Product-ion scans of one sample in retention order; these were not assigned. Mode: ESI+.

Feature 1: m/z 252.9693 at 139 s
101.0866=16
125.0955=22
157.9449=6
179.9278=25
180.9196=16
190.9910=14
197.1323=9
198.9276=56
199.1130=5
199.1945=11
199.9339=46
200.9145=30
201.9258=35
209.9285=21
214.9267=28
216.9207=42
216.9380=16
218.9399=26
234.9485=100
235.9490=16
236.9362=17
239.2088=11
239.9327=25

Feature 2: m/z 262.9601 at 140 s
136.9258=47
151.9078=43
158.0150=30
185.9063=29
191.0598=25
198.9307=56
199.9368=30
214.9150=28
214.9530=33
216.9448=45
218.9488=19
232.9641=32
234.9463=100
236.8688=25
236.9485=42
244.9272=38
246.9259=39

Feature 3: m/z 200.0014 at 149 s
101.9490=20
104.9581=32
106.9898=23
110.9791=23
116.9256=28
116.9794=27
120.9526=56
121.9390=25
122.9491=45
122.9764=22
128.9561=21
134.9505=16
138.9504=58
140.9606=46
150.9575=26
152.9547=12
156.9583=100
157.0009=34
157.9575=20
158.9703=26
166.9573=27
174.9745=40
175.1648=9
175.9692=27
176.9713=28
184.9713=13
192.9850=28

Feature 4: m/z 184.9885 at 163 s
88.9496=36
97.9557=62
102.9666=23
106.9591=25
107.0579=26
114.9541=30
116.9731=20
118.9489=30
118.9670=25
120.9468=41
120.9631=28
122.9501=31
124.9778=36
126.9705=34
128.9676=30
130.9439=26
133.9767=100
136.1093=15
138.9564=35
138.9734=36
142.9837=61
148.9591=36
155.0073=28
156.9687=26
157.9602=26
164.9680=35
166.9552=36
168.9232=40
174.9807=35

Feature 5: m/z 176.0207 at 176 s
87.1064=12
88.9495=9
94.8969=18
95.0831=20
98.9588=5
106.9939=14
107.0824=15
111.0084=15
114.9944=7
115.9698=23
120.9431=21
121.0374=10
122.9432=32
131.8266=17
133.9259=14
134.9390=19
138.9504=100
139.9533=20
140.9547=18
149.9468=16
150.9526=14
155.0294=18
156.9566=29
157.9625=20
158.9810=25
159.0576=4
168.9618=19

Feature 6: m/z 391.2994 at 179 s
129.1055=9
149.0266=100
149.0976=14
150.0225=23
152.1068=5
166.0562=20
167.0323=22
239.9424=21
249.0954=19
250.8734=18
253.1357=21
258.8711=21
264.8683=31
280.0351=21
283.2183=16
296.8540=26
306.2236=22
313.1024=16
317.0770=22
327.2007=18
332.9938=24
336.8659=14

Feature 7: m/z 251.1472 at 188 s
100.0807=16
105.0715=21
130.0569=16
143.0168=16
166.0458=5
167.0707=17
169.0136=15
170.9234=19
175.0068=15
182.9278=15
185.9308=19
187.0806=12
194.9084=18
197.1269=18
198.9296=100
199.2058=9
199.9228=20
200.9485=18
202.8263=22
203.0674=15
204.9009=15
210.2402=7
216.9392=57
217.9399=13
222.9161=12
228.1740=6
234.9446=29
240.9112=14

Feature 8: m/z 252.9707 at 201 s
96.9379=37
114.9477=25
119.9648=34
121.9503=24
127.0019=28
133.0110=42
136.9279=26
139.0720=24
141.1499=15
151.9204=28
158.9249=30
159.8848=25
163.8987=34
164.9297=43
165.9025=22
166.9398=48
169.0449=33
169.9337=37
174.9782=32
178.9178=35
180.9201=20
185.9312=32
194.1429=43
194.9201=18
195.0841=34
198.9286=100
199.9203=25
200.9172=24
206.8976=35
216.9375=33
231.9389=38
234.1570=21
234.9514=93
235.9513=48
236.9643=27
252.9681=50

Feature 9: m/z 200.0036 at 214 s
57.0433=25
106.9897=32
113.0603=37
120.9541=61
122.9322=23
128.9673=40
131.9865=19
138.9552=30
140.9557=28
142.9382=35
150.9525=33
156.9613=100
157.9624=21
158.9664=37
163.9671=31
174.9707=49
175.9638=30
175.9928=31
176.9897=29
178.0664=30
192.9793=19

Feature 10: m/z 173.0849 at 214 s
74.9911=24
116.9405=26
118.9313=25
120.9567=23
134.9386=21
135.9442=17
138.9465=16
138.9646=24
148.1122=25
148.9442=22
150.9990=14
153.1664=12
156.9595=100
161.0770=8

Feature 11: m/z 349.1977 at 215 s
122.0665=31
129.0985=63
149.0998=75
155.0293=100
157.1005=81
159.0976=87
161.0896=56
168.0290=71
180.0826=77
182.0726=85
218.1161=79
230.0839=71
238.8918=67
249.0479=94
253.9846=96
256.9591=83
270.8845=87
279.8781=92
288.8900=54
290.8860=63
291.1950=58
294.9088=56
308.8759=37
331.0385=67
339.1524=63

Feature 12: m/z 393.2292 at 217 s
78.0588=68
97.0651=85
102.0394=94
123.0779=85
124.0359=87
140.1394=58
145.0591=74
149.0211=83
159.0550=89
185.0687=68
188.0646=74
199.0849=64
199.1102=96
213.1011=100
218.8487=57
222.0372=64
226.1130=57
227.1168=51
230.9270=57
239.1719=83
245.1215=77
256.0189=53
261.0915=68
262.0894=83
271.0811=77
281.1282=81
298.8951=81
305.1861=66
306.2336=64
306.9097=72
307.8728=57
316.8462=64
330.7779=74
335.2199=74
337.6659=77
391.1771=53

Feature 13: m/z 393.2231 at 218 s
115.0521=85
120.0780=77
124.0781=89
138.9638=70
146.0533=87
146.1255=23
149.0224=91
150.0322=53
153.1024=81
198.0137=85
206.0706=62
209.0701=87
230.1414=68
253.1133=98
258.8932=79
260.1116=57
261.8576=100
272.8834=72
276.1713=68
280.1548=81
284.1298=81
288.3289=64
288.9612=40
289.1068=77
300.9141=96
301.3492=47
324.1438=62
325.1587=85
325.1945=89
337.8783=74
347.8991=83
354.8948=85
355.9642=64
369.9022=81
373.1709=81
391.2088=64

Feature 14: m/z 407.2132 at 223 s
115.0853=52
120.0803=100
146.0703=37
165.0651=46
181.1288=44
184.0712=45
194.1122=37
197.1271=34
200.0694=63
200.1398=55
214.0497=35
215.1139=34
217.1094=42
222.1266=40
226.1134=54
227.0332=34
228.1742=36
244.0884=41
244.8478=41
255.1029=45
262.9477=50
281.8233=37
283.1513=39
297.8940=42
316.1032=64
331.1224=45
331.1550=48
331.8472=52
359.2580=40
362.8850=41
373.2559=45
375.8638=44
380.1592=41
384.1122=54
391.1856=36
405.1692=40

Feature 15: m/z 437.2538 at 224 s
123.0957=74
126.0927=72
230.9938=33
240.8865=61
251.0971=63
253.1165=72
263.1347=65
267.2803=82
275.0116=58
282.8732=67
305.8438=67
306.1607=74
311.1295=72
320.9660=74
321.1621=53
323.2200=60
328.8696=47
330.8723=58
334.8631=54
335.1436=100
340.0073=53
358.8240=65
360.3639=88
366.8577=46
372.8596=68
373.1479=67
376.0410=98
378.1552=54
379.8097=44
384.0066=84
393.8430=42
398.8635=47
399.1657=65
400.9691=51
408.3602=93
435.2258=56

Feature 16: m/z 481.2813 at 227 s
136.0744=73
141.0978=85
148.0616=85
167.1120=83
213.0926=62
221.0776=63
239.0613=52
247.0670=73
276.1714=62
281.1252=98
294.0690=63
294.8067=52
300.1413=54
300.8659=50
319.1003=56
321.1123=69
330.1849=71
348.9954=67
355.1463=56
357.8219=73
374.9110=73
375.9716=100
376.4194=77
380.2444=54
383.8039=56
386.2292=100
397.7276=90
400.1168=56
400.8457=65
402.3654=79
430.4222=67
435.2588=79
448.7029=86
449.1710=56
470.0310=65
479.2453=85

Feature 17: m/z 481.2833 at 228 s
76.8766=93
109.1003=81
129.1012=72
170.0610=57
177.1095=72
181.0568=72
197.1358=70
213.1512=96
228.1084=67
246.8298=65
255.1160=63
271.0952=68
277.8781=74
299.1428=83
300.1385=67
307.3292=65
310.7898=98
321.1772=70
338.2634=91
348.0449=100
348.8548=59
352.8365=85
368.8895=57
370.2134=63
375.7910=67
396.0868=72
405.8552=67
408.1521=63
419.9577=57
421.1781=68
427.8256=61
435.5255=74
443.0678=87
443.3192=59
451.7953=76
453.0654=65

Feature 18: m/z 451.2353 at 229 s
120.0737=60
145.0401=70
157.1007=73
165.0701=68
173.0691=67
197.1213=68
215.1400=80
281.1351=77
296.2437=100
299.0974=73
301.1144=70
301.8471=85
311.8848=83
319.9933=82
323.0554=75
331.2200=67
338.1638=95
357.9649=67
359.1446=88
367.3611=78
375.8751=95
376.8374=70
382.2107=60
391.1943=63
393.1947=68
394.2065=62
395.1595=70
395.2663=65
399.8699=87
404.1920=68
406.8172=60
414.1402=67
415.8553=65
419.8466=73
449.2076=63
449.2496=70

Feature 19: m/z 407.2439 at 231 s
145.0997=87
154.0642=100
158.1098=61
161.0339=55
168.0572=61
177.0849=56
195.0807=61
201.1288=100
203.0953=63
216.0250=58
218.1599=87
223.0851=52
227.0887=74
229.0764=58
264.8902=56
267.0943=58
271.0743=55
272.1666=55
276.8294=68
287.1501=77
290.9026=90
295.1957=50
300.8859=89
305.8711=92
319.1707=52
319.8893=60
321.2114=71
323.2336=69
327.1963=58
351.3671=77
353.0293=52
359.8797=69
368.2841=65
381.2144=56
405.1975=68
405.2802=66

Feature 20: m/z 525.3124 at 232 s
102.0534=96
133.0633=69
136.0694=77
180.0985=87
192.0843=100
193.0759=67
197.1265=71
200.1451=94
207.1059=71
216.0367=63
230.1108=85
239.0792=58
253.0083=56
259.0786=58
294.8675=62
301.0171=85
301.1587=62
327.8951=71
340.8880=65
342.0944=71
356.8879=63
377.9725=69
379.8904=77
380.0222=94
389.0733=90
406.1983=62
407.2420=83
411.8822=85
414.2284=96
417.9026=83
419.2260=60
421.0578=88
437.9110=85
506.1650=69
507.1193=71
511.2422=81

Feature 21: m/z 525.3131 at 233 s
120.0824=51
179.0452=53
182.0915=42
189.1580=59
200.1282=55
211.0692=51
213.1127=52
213.1360=64
213.1650=51
229.0948=52
229.1219=56
243.1250=51
318.8263=48
330.8649=69
331.1980=64
352.9027=100
354.8159=60
362.1720=56
387.9166=63
396.8822=55
409.1648=60
411.7697=60
422.7592=44
426.9355=66
436.1641=52
437.2081=53
445.8715=52
447.0134=70
450.8257=44
452.1537=44
462.0344=47
480.1997=52
490.8127=53
506.7570=74
508.3130=70
523.2772=73

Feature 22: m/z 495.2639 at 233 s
120.1151=45
137.0838=60
140.1370=77
153.0729=55
157.0657=55
169.1015=65
169.1455=73
196.0830=57
199.1608=100
199.1833=45
216.1189=47
237.1569=62
239.0827=52
255.0803=67
264.1040=77
268.1627=63
302.1478=45
319.0111=62
336.0878=83
338.0099=78
347.2052=52
354.8722=63
363.1537=43
370.7946=65
382.8294=67
383.8075=95
391.1929=73
394.8467=68
410.3170=47
426.5243=58
435.2251=68
451.2137=52
489.1693=58
493.2092=53
493.2542=57
493.3117=52

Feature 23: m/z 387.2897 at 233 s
101.0667=27
122.0643=26
131.1328=34
136.0742=23
143.9633=22
158.0826=23
159.0575=34
170.0605=21
176.0774=23
177.0322=23
178.1212=45
184.0979=31
188.0455=31
205.1315=100
206.1249=34
209.1622=33
215.1340=22
244.0508=24
255.0835=26
256.0571=30
257.1348=28
264.8712=23
274.8629=26
275.1369=24
276.1216=24
305.0714=23
315.0597=22
341.2304=30
342.3821=27
343.1965=28
350.8679=23
352.2019=35
352.8803=25
357.1442=22
361.1009=22
372.1641=29

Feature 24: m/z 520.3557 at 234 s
120.0776=38
123.9542=28
133.0849=100
135.0548=25
147.0801=24
161.1128=24
162.0945=20
163.8223=21
177.1120=22
201.1238=21
219.1231=21
227.1833=19
241.0970=25
250.0798=20
297.1252=21
319.0367=30
327.1974=19
332.8125=27
334.0555=34
338.2009=19
338.8747=20
395.4845=32
400.4040=26
414.8864=31
418.8200=21
430.2864=26
433.8485=27
438.0417=29
439.7972=19
458.8876=22
459.2800=34
463.1869=20
472.8016=21
481.5712=33
506.2385=32
514.0516=19

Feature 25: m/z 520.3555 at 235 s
102.0538=24
133.0836=100
133.1051=23
150.0983=29
157.0860=30
161.1103=26
170.0298=28
177.1094=25
178.1280=26
195.1231=25
199.1023=23
228.1353=27
232.1421=22
242.1273=23
243.0884=27
270.1553=25
286.1806=27
293.1520=27
297.8668=33
304.1585=23
305.2112=24
326.1758=24
329.0940=23
335.8880=40
347.2579=21
365.9173=26
368.2130=27
374.8538=24
393.2120=25
398.8285=27
407.8543=23
411.7869=31
414.1855=26
418.3071=27
454.9269=26
457.2520=26

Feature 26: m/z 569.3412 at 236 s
136.0746=42
183.1463=62
193.0988=62
217.1389=45
227.1054=40
242.1428=62
268.1699=49
281.1156=25
290.1031=68
302.1070=29
314.2237=46
316.1707=49
321.7979=31
326.1327=49
335.1115=49
338.8821=74
357.1263=38
367.1672=49
368.9581=52
378.4539=66
384.2648=51
386.3941=80
391.3040=100
413.1572=45
417.1640=68
440.9543=82
442.2342=54
453.2092=65
485.1508=52
500.8389=37
528.8273=60
531.7790=54
536.0745=62
561.3003=71
567.3571=35
567.7128=49

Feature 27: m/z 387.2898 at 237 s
116.0900=16
120.0781=20
122.0557=18
125.0712=20
128.0785=21
154.0893=21
156.0771=19
161.0192=19
178.1180=41
180.0322=25
195.1145=21
203.0392=18
205.0891=23
205.1285=100
206.0766=24
206.1276=20
209.1509=21
211.0377=23
212.1262=17
217.0800=21
226.1822=19
231.1452=26
248.1351=24
251.8043=20
254.0612=24
272.1542=19
286.9215=21
294.1032=31
296.0589=22
313.2397=17
316.8431=21
331.3977=24
336.9171=17
345.1318=18
360.0922=18
368.8849=19

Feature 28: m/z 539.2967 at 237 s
101.9471=75
165.0523=74
185.0283=59
186.0884=51
209.1020=63
213.1246=49
213.1595=51
217.1152=50
218.1194=63
226.1553=54
246.1138=56
275.1570=63
277.1283=72
284.1200=53
318.1944=65
329.9861=75
332.2969=59
336.2196=50
338.2775=65
357.1597=62
363.0783=59
373.1328=56
387.1100=51
399.0149=53
402.3735=69
408.8392=60
410.8378=53
421.7617=69
423.8448=53
430.7527=59
440.8828=54
446.8541=50
479.2650=60
482.8689=53
498.5114=57
537.2964=100

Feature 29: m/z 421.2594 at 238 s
105.0552=54
130.0638=63
140.9583=62
141.0670=47
150.0493=68
155.0742=51
197.1130=56
205.1290=44
241.0968=47
246.1106=50
248.8723=53
250.1468=87
254.8803=57
255.1441=69
262.9927=53
290.9509=40
296.8505=74
298.1276=38
300.1724=63
305.8962=54
308.0967=59
309.1702=49
319.1679=59
324.2551=75
326.8587=68
332.8449=56
342.2573=46
343.3702=47
347.8474=68
348.2224=50
356.1523=47
359.1409=41
377.2231=53
388.1836=57
394.3055=40
419.2198=100

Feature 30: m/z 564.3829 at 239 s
76.8834=40
120.0814=33
131.0661=32
133.0856=100
177.1081=56
187.1379=32
215.1371=40
217.1386=46
219.0522=27
221.1398=46
231.9417=30
232.2783=28
233.1011=30
263.1283=32
264.2207=41
272.1279=32
283.0775=32
283.1747=26
299.0252=27
319.1146=36
357.0280=27
366.4234=31
368.1590=37
409.4632=46
412.4611=36
422.9806=40
466.1512=43
482.2480=37
486.8087=39
486.9581=34
488.8001=33
490.8794=35
491.2234=46
505.3651=29
510.2809=36
537.2957=27

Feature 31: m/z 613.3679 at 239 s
129.0647=72
141.1025=43
160.0810=75
200.1425=84
215.1459=46
217.0888=63
229.1463=59
233.1315=34
312.1978=41
331.2237=60
339.1382=68
344.1858=63
352.0772=54
357.2161=38
375.8790=59
386.2136=44
407.8658=38
428.1376=100
433.7735=43
434.1052=40
438.0121=41
452.2387=60
456.8727=68
459.0620=47
459.3947=59
473.2730=75
481.2781=38
482.1299=81
511.2030=68
513.3203=49
520.2067=44
547.8429=40
553.7473=43
568.0582=49
607.7560=51
611.2252=43

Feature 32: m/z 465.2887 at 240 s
110.0772=67
135.0538=57
158.0801=71
175.1069=71
209.0816=81
209.9546=75
211.1473=56
215.0873=75
217.9252=65
221.1337=64
241.1893=59
250.1454=65
267.1338=71
281.1817=68
283.1577=59
302.8610=100
303.1278=64
309.8738=60
314.0819=64
319.2317=67
327.0780=87
351.2148=67
354.8723=75
358.1342=67
364.9995=76
375.8826=86
378.0583=76
385.8575=97
394.2657=57
396.8189=59
411.8425=70
416.9680=64
426.8657=56
435.1547=97
439.3791=83
462.2356=78

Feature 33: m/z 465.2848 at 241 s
142.0259=62
149.0900=53
159.1152=82
171.1132=52
179.0797=74
197.0792=76
199.1410=68
201.1233=48
205.1230=64
228.1381=48
237.0005=68
241.1682=85
284.0893=76
295.2200=61
299.0351=88
311.0870=55
316.0742=59
317.9525=58
322.8583=55
337.2453=52
337.2709=85
343.1853=50
344.6839=86
344.9242=68
346.3080=85
350.7409=65
351.1399=65
371.2476=61
375.1495=55
400.7575=59
406.7726=48
406.9171=59
412.2965=48
433.2341=74
463.2118=67
463.2478=100

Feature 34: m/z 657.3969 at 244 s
136.0790=100
213.1652=63
214.1281=79
231.1027=79
264.1559=81
284.1098=72
313.0846=56
316.1702=56
316.1949=61
328.1229=56
347.6543=75
356.7383=53
379.1971=70
392.9075=54
436.9296=65
451.9931=63
470.8814=56
482.4052=77
499.7874=61
505.5439=86
513.7667=61
530.6633=72
532.5724=74
539.0779=88
540.3402=65
554.2202=77
565.2153=67
571.7072=54
574.0701=58
581.7592=65
589.1613=56
625.4092=75
653.3600=61
655.2645=63
655.3507=60
655.3951=54

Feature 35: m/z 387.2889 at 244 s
109.9687=8
129.0985=8
130.0638=10
135.0547=8
147.0896=8
152.0699=9
178.1189=24
180.1202=7
187.1406=7
191.0985=8
194.8337=6
194.9366=9
197.0263=10
198.0502=7
205.1290=100
206.1305=22
207.1363=7
207.1894=7
247.9124=9
255.1472=10
262.1187=7
265.9057=11
281.1185=9
283.1042=9
290.0179=10
301.1594=6
311.8602=9
312.1098=9
314.8903=8
315.1913=8
319.0469=11
320.8947=7
328.2743=6
335.1364=7
341.1791=7
347.1386=8

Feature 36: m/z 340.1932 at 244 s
109.0606=64
121.1032=76
129.0692=58
131.0622=49
135.9188=55
155.0245=57
157.0808=54
166.0895=100
168.9541=63
178.0852=63
181.1100=48
185.0716=52
202.9285=46
212.8950=61
225.0998=81
230.9515=67
241.0658=66
248.0973=46
258.8933=54
261.1400=79
276.0920=58
276.9095=45
278.8870=45
283.1143=61
285.1205=48
285.2113=51
286.0219=72
293.1890=69
306.3174=51
313.1620=60
323.1234=63
337.6661=82

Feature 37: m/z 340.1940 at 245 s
77.0685=77
102.0717=90
124.0782=60
133.0853=100
144.0709=100
149.1315=61
152.8268=63
159.0889=74
185.1203=63
185.8821=53
205.1318=64
213.1100=57
224.0916=59
228.1741=87
230.9303=60
242.9406=70
244.9722=64
248.1976=77
249.9410=56
251.1161=77
258.8966=76
267.9055=61
269.1057=64
280.0450=54
282.0905=76
290.8965=76
291.0187=53
298.0278=63
298.9529=64
300.9073=77
316.1667=56
320.9019=54
324.2622=59
333.1826=54
337.6736=81

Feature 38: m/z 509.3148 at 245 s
129.1009=66
130.0797=61
134.9899=71
143.1217=52
158.0902=73
164.0692=42
165.1085=73
185.1284=77
198.0838=42
198.9616=61
204.9865=77
231.0211=52
233.1740=48
242.1889=71
263.0798=61
267.1079=56
270.9143=39
277.1878=52
288.2074=53
318.1481=74
319.9020=66
329.8666=79
371.3163=64
374.1907=47
381.0714=53
388.8269=61
393.9853=73
395.2585=45
398.8199=40
401.8305=100
411.7499=58
428.8586=60
438.8163=40
471.9834=39
507.2700=58
507.7257=47

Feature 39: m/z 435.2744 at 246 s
98.0265=43
119.0096=48
120.0824=49
155.0791=44
183.0194=56
183.1083=54
185.1068=49
205.1347=44
206.1393=82
209.0760=44
211.0636=63
219.1257=38
230.8789=39
240.9886=38
250.1897=41
262.8765=52
269.1449=37
274.1113=46
275.0038=40
277.0122=40
277.0420=49
279.1264=36
292.8892=71
293.2265=50
311.1015=63
317.1513=49
321.8974=47
331.2200=38
340.0624=41
342.0805=50
373.1634=44
378.8561=48
383.8702=61
421.2303=37
433.1932=41
433.2513=100

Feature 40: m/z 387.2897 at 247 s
77.9060=2
83.9917=3
116.0320=3
120.0236=2
125.1023=3
133.1600=3
142.0213=2
145.0952=2
152.9450=2
178.1183=32
179.1221=6
185.1095=2
186.9256=2
197.1331=2
197.1800=2
203.1412=2
204.2235=3
205.1293=100
206.1340=16
218.9873=3
224.9117=3
238.9075=3
255.1473=2
271.9407=2
277.0951=2
278.8173=3
298.0622=2
298.9047=3
319.9043=3
324.1870=2
325.2593=2
331.0317=3
339.8753=2
354.8800=2
368.8619=2
376.1955=2

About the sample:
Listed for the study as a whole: Acropora, Porites
Instrument: maXis
Study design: Coral holobionts on remote reef islands were sampled along transects across the interface with competing algae or other corals. Samples A to E run from coral, through the interaction zone, into the competitor. The study tests how self versus non-self interactions change the coral metabolome.
Extract: 70% methanol
Setting: Starbuck island
Transect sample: D
Method: maXis qTOF positive mode
Material: coral or algae tissue disc
Title: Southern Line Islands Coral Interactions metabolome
